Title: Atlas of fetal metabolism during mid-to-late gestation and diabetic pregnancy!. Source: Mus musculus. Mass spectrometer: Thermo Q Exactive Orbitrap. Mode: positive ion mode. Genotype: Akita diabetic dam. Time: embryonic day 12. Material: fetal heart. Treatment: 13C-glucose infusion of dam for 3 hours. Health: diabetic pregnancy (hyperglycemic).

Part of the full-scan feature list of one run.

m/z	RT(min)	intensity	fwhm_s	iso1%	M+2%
230.1299	25.64	4.3e3	28	-	-
143.0699	25.64	3.8e3	18	-	-
212.0100	25.70	1.5e4	35	-	-
231.1583	25.70	4.3e3	90	-	-
129.0657	25.70	4.0e3	35	-	-
194.1536	25.76	8.3e3	60	-	-
135.1166	25.76	6.1e3	70	-	-
241.1790	25.76	4.1e3	60	-	-
144.0805	25.82	3.8e3	32	-	-
171.1372	25.88	2.6e4	24	-	-
202.2160	25.88	2.4e4	42	-	-
171.1197	25.88	7.6e3	46	-	-
242.2831	25.88	4.7e3	67	-	-
110.0602	25.88	4.6e3	53	-	-
215.1383	25.88	4.1e3	49	-	-
260.1483	25.93	4.8e3	50	-	-
212.0676	26.05	6.3e3	39	-	-
490.9784	26.05	5.0e3	25	-	-
228.2678	26.11	8.9e3	74	-	-
208.0010	26.11	4.2e3	42	-	-
211.1433	26.17	4.9e3	179	-	-
323.1687	26.17	4.4e3	25	-	-
157.1332	26.23	4.5e3	70	-	-
147.1125	26.23	4.4e3	118	-	-
223.1684	26.23	4.2e3	45	-	-
315.1485	26.23	4.0e3	28	-	-
141.0655	26.29	4.4e3	132	-	-
177.0854	26.29	4.3e3	221	-	-
212.1270	26.34	4.7e4	105	-	-
171.1200	26.34	8.4e3	63	-	-
240.1222	26.34	4.0e3	31	-	-
227.1631	26.40	5.0e3	269	-	-
219.1949	26.40	4.9e3	59	-	-
167.0812	26.40	4.5e3	31	-	-
198.1486	26.40	4.3e3	63	-	-
170.0808	26.40	4.0e3	53	-	-
212.1780	26.47	3.2e4	49	-	-
213.1952	26.47	4.4e3	42	-	-
89.0713	26.47	4.3e3	88	-	-
179.1062	26.47	4.0e3	69	-	-
212.1358	26.52	1.4e4	137	-	-
171.1722	26.52	9.2e3	161	-	-
200.2367	26.52	8.0e3	101	-	-
424.3615	26.64	5.4e3	234	-	-
212.0540	26.69	1.1e4	38	-	-
214.2162	26.69	8.0e3	56	-	-
127.0752	26.69	4.8e3	90	-	-
174.1849	26.69	4.7e3	31	-	-
596.2889	26.69	4.4e3	133	-	-
309.1797	26.69	4.3e3	52	-	-
243.1946	26.69	4.1e3	24	-	-
186.2213	26.75	3.9e4	194	-	-
158.1900	26.75	3.1e4	73	-	-
212.1176	26.75	6.6e3	49	-	-
247.2260	26.75	4.7e3	73	-	-
205.1430	26.75	4.1e3	70	-	-
212.0733	26.81	1.2e4	62	-	-
299.1592	26.81	4.9e3	84	-	-
278.0833	26.81	4.7e3	48	-	-
201.1480	26.81	4.6e3	42	-	-
215.1570	26.81	4.0e3	24	-	-
234.1704	26.87	4.9e3	52	-	-
468.3877	26.87	4.7e3	84	-	-
211.1434	26.87	4.6e3	21	-	-
285.1797	26.87	4.3e3	69	-	-
448.1447	26.93	3.7e3	24	-	-
212.1747	26.98	3.4e4	45	-	-
212.1215	26.98	8.0e3	70	-	-
187.2244	26.98	5.2e3	90	-	-
116.1070	26.98	4.6e3	73	-	-
156.1380	26.98	4.4e3	41	-	-
135.0802	26.98	4.1e3	118	-	-
225.1841	27.04	4.7e3	101	-	-
231.1586	27.10	4.4e3	31	-	-
528.4970	27.15	5.3e3	143	-	-
91.0546	27.21	5.6e3	59	-	-
240.1350	27.21	4.0e3	48	-	-
238.1989	27.21	3.8e3	45	-	-
194.1539	27.27	7.5e3	58	-	-
123.1168	27.27	5.2e3	59	-	-
153.0503	27.27	4.6e3	34	-	-
331.1723	27.27	4.6e3	45	-	-
192.1380	27.27	4.0e3	24	-	-
252.2060	27.33	4.8e3	48	-	-
240.1222	27.39	4.0e3	45	-	-
232.1902	27.45	3.6e3	21	-	-
118.0819	27.61	3.8e3	21	-	-
268.1534	27.73	5.0e3	66	-	-
331.1853	27.73	4.6e3	17	-	-
180.1127	27.73	4.2e3	31	-	-
130.0497	27.73	4.1e3	24	-	-
